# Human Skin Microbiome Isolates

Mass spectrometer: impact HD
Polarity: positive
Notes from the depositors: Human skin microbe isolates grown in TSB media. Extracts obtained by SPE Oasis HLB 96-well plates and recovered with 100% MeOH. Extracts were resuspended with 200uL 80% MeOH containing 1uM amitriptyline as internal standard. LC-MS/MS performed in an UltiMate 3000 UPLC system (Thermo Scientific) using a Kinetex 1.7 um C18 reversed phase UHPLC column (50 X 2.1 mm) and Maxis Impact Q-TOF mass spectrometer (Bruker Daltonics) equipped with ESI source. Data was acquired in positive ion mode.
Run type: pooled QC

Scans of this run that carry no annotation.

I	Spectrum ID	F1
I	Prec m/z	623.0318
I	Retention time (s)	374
289.9287 <6>
290.9138 <5>
331.9431 <13>
351.9511 <8>
353.9468 <5>
373.9568 <4>
393.9628 <21>
395.9568 <4>
413.9702 <14>
415.9649 <11>
455.9808 <20>
457.9786 <6>
475.9890 <21>
477.9849 <35>
540.0037 <100>
541.0050 <10>
558.0148 <35>
623.0320 <90>

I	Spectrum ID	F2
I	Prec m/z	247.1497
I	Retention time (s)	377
70.0250 <4>
83.0234 <4>
103.0227 <4>
107.0268 <8>
111.9959 <4>
120.0507 <14>
124.0569 <100>
125.0596 <11>
148.0602 <20>
154.0477 <18>
165.0912 <15>
172.0899 <5>
189.0904 <4>

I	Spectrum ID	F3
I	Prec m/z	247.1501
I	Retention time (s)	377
70.0267 <4>
107.0278 <14>
111.9930 <4>
120.0498 <15>
124.0579 <100>
125.0596 <5>
148.0608 <35>
153.0415 <4>
154.0473 <14>
165.0888 <13>
172.0884 <5>
189.0912 <6>

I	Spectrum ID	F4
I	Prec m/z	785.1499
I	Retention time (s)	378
184.0498 <3>
194.9816 <17>
359.0229 <2>
593.5510 <3>
781.4949 <4>
782.4943 <2>
783.1914 <4>
785.1493 <100>

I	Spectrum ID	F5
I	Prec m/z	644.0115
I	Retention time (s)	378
255.2152 <23>
256.2127 <6>
283.2494 <100>
284.2525 <33>
285.2582 <7>
311.2830 <27>
312.2852 <6>
640.5914 <17>
641.4290 <13>
641.5969 <15>
641.9336 <13>
642.4489 <7>
644.0087 <5>

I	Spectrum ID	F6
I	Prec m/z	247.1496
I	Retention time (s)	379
98.0277 <6>
103.0236 <5>
107.0274 <10>
120.0512 <33>
124.0574 <100>
125.0611 <4>
148.0605 <19>
153.0387 <5>
154.0463 <14>
165.0894 <4>
172.0878 <4>

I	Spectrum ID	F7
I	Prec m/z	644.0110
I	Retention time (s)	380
255.2148 <31>
256.2213 <7>
283.2496 <100>
284.2508 <30>
285.2528 <5>
311.2829 <40>
312.2805 <6>
313.2856 <5>
640.5805 <13>
641.4344 <9>
641.5908 <16>
641.9261 <8>
644.0118 <7>

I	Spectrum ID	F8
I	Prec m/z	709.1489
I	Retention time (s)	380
95.0513 <1>
109.0692 <1>
184.0498 <2>
224.0528 <1>
299.0513 <1>
355.0552 <1>
360.0170 <1>
381.2844 <3>
523.4667 <2>
535.4661 <2>
537.4844 <6>
538.4991 <1>
539.4871 <1>
707.1717 <2>
709.1495 <100>

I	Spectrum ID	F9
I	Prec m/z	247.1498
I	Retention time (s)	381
98.0256 <5>
107.0284 <7>
120.0502 <12>
124.0572 <100>
125.0588 <6>
126.0535 <3>
130.0367 <3>
148.0601 <23>
154.0467 <10>
165.0903 <10>
172.0893 <3>
189.0901 <4>
245.1123 <3>

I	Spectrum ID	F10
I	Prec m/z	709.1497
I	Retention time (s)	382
184.0514 <2>
223.0447 <1>
299.0465 <1>
301.0465 <1>
311.2846 <1>
353.2600 <1>
355.0614 <2>
356.0612 <1>
357.0615 <3>
358.0514 <1>
381.2934 <3>
523.4675 <2>
535.4636 <1>
537.4796 <2>
538.4853 <1>
706.5254 <1>
707.1722 <2>
709.1503 <100>

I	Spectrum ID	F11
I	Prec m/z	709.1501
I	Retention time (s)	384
111.0484 <2>
123.0883 <2>
184.0491 <3>
353.2592 <2>
354.2543 <2>
356.0520 <2>
357.0565 <3>
361.0155 <2>
381.2847 <4>
537.4901 <4>
538.4867 <6>
691.1439 <2>
705.5164 <4>
706.5212 <3>
707.1733 <5>
707.3711 <3>
707.4894 <2>
709.1486 <100>

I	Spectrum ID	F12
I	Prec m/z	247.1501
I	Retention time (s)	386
83.0238 <4>
98.0255 <4>
107.0284 <15>
120.0498 <12>
124.0571 <100>
125.0613 <7>
148.0607 <31>
153.0406 <3>
154.0475 <11>
165.0903 <8>
172.0893 <4>
